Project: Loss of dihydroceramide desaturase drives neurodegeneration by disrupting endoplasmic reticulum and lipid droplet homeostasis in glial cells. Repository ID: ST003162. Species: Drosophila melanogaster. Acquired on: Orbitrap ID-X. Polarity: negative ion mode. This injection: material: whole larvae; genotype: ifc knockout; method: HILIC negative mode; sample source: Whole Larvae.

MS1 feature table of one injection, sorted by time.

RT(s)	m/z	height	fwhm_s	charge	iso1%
152	129.092	3.3e4	81	-	-
153	112.052	5.6e4	11	-	-
153	302.066	3.6e4	9	-	-
153	139.938	2.4e4	50	-	-
153	136.892	8.7e4	9	-	-
153	193.072	6.7e4	11	-	-
153	157.052	2.6e4	8	-	-
153	158.119	1.3e4	16	-	-
154	123.902	3.4e4	12	-	-
154	112.986	2.5e4	2	-	-
155	137.940	1.6e5	23	-	-
155	114.936	6.3e4	6	-	-
155	97.041	5.5e4	5	-	-
155	130.041	1.8e4	4	-	-
156	96.977	2.8e4	2	-	-
156	111.020	4.7e4	7	-	-
156	132.868	3.4e4	7	-	-
157	129.019	4.9e4	36	-	-
157	159.031	2.8e4	29	-	-
158	392.112	1.3e5	7	-	-
158	111.937	1.9e4	43	-	-
158	229.049	1.5e4	9	-	-
158	196.065	1.5e4	6	-	-
158	196.073	1.4e4	24	-	-
158	116.025	5.1e4	6	1	6
158	110.940	5.1e4	22	-	-
158	141.021	4.8e4	10	-	-
159	394.109	4.2e4	11	-	-
159	393.115	2.1e4	9	-	-
159	141.030	1.5e4	16	-	-
159	411.108	1.4e4	4	-	-
160	179.056	1.3e5	12	-	-
160	98.967	4.3e4	8	-	-
160	324.986	1.5e4	9	-	-
160	322.988	1.3e4	11	-	-
160	110.025	3.6e4	3	-	-
161	141.021	4.6e4	2	-	-
162	112.986	2.9e4	2	-	-
162	98.967	5.2e4	3	-	-
163	99.020	5.6e4	7	-	-
163	91.030	5.4e4	3	-	-
163	134.048	4.2e4	2	-	-
163	243.054	1.2e4	6	-	-
164	157.052	3.2e4	10	-	-
164	130.041	2.3e4	8	-	-
164	189.004	1.7e4	13	-	-
164	137.941	1.4e5	2	-	-
164	116.929	4.4e4	16	-	-
164	260.104	4.4e4	13	-	-
164	135.895	3.5e4	32	-	-
164	171.103	1.6e4	37	-	-
165	136.892	1.1e5	24	-	-
165	114.936	7.0e4	5	-	-
165	88.040	6.4e4	10	-	-
165	90.010	5.2e4	44	-	-
165	125.900	2.0e4	29	-	-
165	196.065	1.8e4	4	-	-
165	137.036	1.6e4	43	-	-
165	122.036	1.5e4	94	-	-
165	153.031	1.5e4	20	-	-
165	94.030	1.4e4	12	-	-
165	144.057	1.2e4	82	-	-
165	83.025	1.1e5	10	1	4
165	143.108	1.0e5	16	-	-
165	123.902	4.3e4	43	-	-
165	231.007	4.2e4	42	-	-
165	187.098	4.0e4	14	-	-
165	202.069	3.7e4	4	-	-
165	116.934	3.6e4	47	-	-
165	157.052	3.4e4	2	-	-
165	279.030	3.4e4	11	-	-
165	256.237	2.9e4	67	-	-
165	202.067	2.7e4	7	-	-
165	475.076	2.0e4	8	-	-
165	243.055	1.7e4	10	-	-
166	91.022	9.1e4	9	-	-
166	141.021	6.2e4	11	1	11
166	281.026	1.3e4	8	-	-
166	76.970	8.7e4	2	-	-
166	114.936	6.8e4	4	-	-
166	103.040	4.7e4	75	-	-
166	202.086	3.7e4	5	-	-
166	96.977	2.4e4	3	-	-
166	173.490	2.3e4	7	-	-
166	153.023	1.5e4	70	-	-
166	137.892	1.4e4	27	-	-
166	112.004	1.4e4	103	-	-
167	155.002	3.1e4	88	-	-
167	140.035	2.9e4	10	-	-
167	283.040	1.8e4	7	-	-
167	487.133	1.7e4	7	-	-
167	244.060	1.6e4	8	-	-
167	116.025	6.0e4	12	-	-
167	157.052	3.1e4	2	-	-
167	134.866	2.2e4	79	-	-
167	132.900	2.0e4	26	-	-
168	159.031	3.4e4	47	-	-
168	303.083	3.2e4	7	-	-
168	280.036	3.1e4	5	-	-
168	495.119	2.6e4	10	1	21
168	161.046	2.4e4	11	-	-
168	429.092	2.4e4	10	-	-
168	130.041	2.2e4	3	-	-
168	306.058	2.0e4	12	-	-
168	133.041	1.7e4	109	-	-
168	237.125	1.6e4	10	-	-
168	110.025	9.6e4	12	-	-
168	76.970	8.5e4	10	-	-
168	202.072	8.1e4	4	-	-
168	200.057	7.1e4	8	-	-
168	202.085	6.2e4	7	-	-
168	286.068	3.7e4	9	-	-
168	246.057	3.3e4	76	-	-
168	173.488	3.3e4	10	-	-
168	132.020	2.2e4	77	-	-
168	144.020	1.5e4	22	-	-
168	178.051	1.7e5	58	-	-
168	98.967	7.1e4	2	-	-
168	119.025	5.5e4	35	-	-
168	87.009	3.9e4	17	-	-
168	152.035	3.4e4	10	-	-
168	96.978	2.3e4	2	-	-
168	201.071	1.5e4	3	-	-
169	130.041	2.5e4	2	-	-
169	124.040	1.6e4	13	-	-
169	248.054	1.4e4	23	-	-
169	122.025	2.0e4	13	-	-
169	196.065	1.9e4	4	-	-
169	173.118	1.5e4	3	-	-
170	132.868	6.1e4	16	-	-
170	96.970	1.8e5	15	-	-
170	91.022	7.9e4	6	-	-
170	99.020	5.0e4	25	-	-
170	159.077	1.5e4	14	-	-
170	125.899	1.3e4	27	-	-
170	171.068	1.3e4	1	-	-
171	91.030	5.0e4	5	-	-
171	92.928	4.2e4	19	-	-
171	123.020	1.3e4	7	-	-
171	98.967	5.7e4	3	-	-
172	96.970	1.7e5	2	-	-
172	157.052	3.5e4	5	-	-
172	130.041	3.0e4	3	-	-
172	279.048	2.8e4	8	-	-
172	202.088	2.1e4	6	-	-
172	136.863	1.7e4	6	-	-
172	281.054	1.4e4	7	-	-
173	187.072	4.9e4	36	-	-
173	107.025	3.9e4	55	-	-
173	136.035	2.6e4	4	-	-
173	96.970	1.8e5	12	-	-
173	196.065	2.0e4	3	-	-
174	92.025	1.0e5	8	-	-
174	141.021	5.5e4	3	-	-
174	114.936	5.7e4	7	-	-
174	130.041	2.1e4	5	-	-
176	91.030	3.9e4	7	-	-
176	157.052	2.7e4	4	-	-
177	179.056	1.0e5	7	-	-
177	137.940	9.7e4	27	-	-
177	171.008	8.7e4	2	1	5
177	193.072	8.7e4	12	1	6
177	98.967	7.0e4	3	-	-
177	141.021	5.0e4	3	-	-
177	215.104	4.4e4	12	1	10
177	229.049	4.3e4	12	-	-
177	341.064	3.8e4	10	1	14
177	269.126	2.5e4	11	-	-
177	196.065	1.8e4	4	-	-
177	231.046	1.5e4	9	-	-
177	171.078	1.4e4	11	-	-
177	189.088	1.3e4	11	-	-
177	76.970	5.0e4	7	-	-
178	92.928	4.2e4	10	-	-
178	132.868	5.3e4	3	-	-
178	96.977	1.8e4	5	-	-
179	130.041	2.1e4	2	-	-
180	111.020	6.5e4	4	-	-
181	141.021	5.4e4	5	-	-
181	114.936	5.0e4	5	-	-
181	185.093	4.3e4	2	-	-
183	179.056	8.0e4	7	-	-
183	130.931	3.3e4	7	-	-
183	313.086	3.0e4	7	1	18
183	185.093	1.2e5	5	1	7
183	130.041	1.9e4	4	-	-
184	70.946	2.3e4	17	-	-
184	72.943	1.8e4	18	-	-
185	130.087	9.4e4	8	1	6
185	91.022	5.2e4	4	-	-
185	114.936	5.1e4	5	-	-
185	141.021	4.8e4	3	-	-
185	97.041	4.7e4	6	-	-
185	292.140	3.6e4	6	1	12
185	202.108	2.3e4	6	-	-
186	111.020	4.4e4	9	-	-
186	76.970	4.0e4	6	-	-
186	91.030	3.5e4	7	-	-
186	157.052	2.2e4	3	1	10
186	96.977	1.6e4	6	-	-
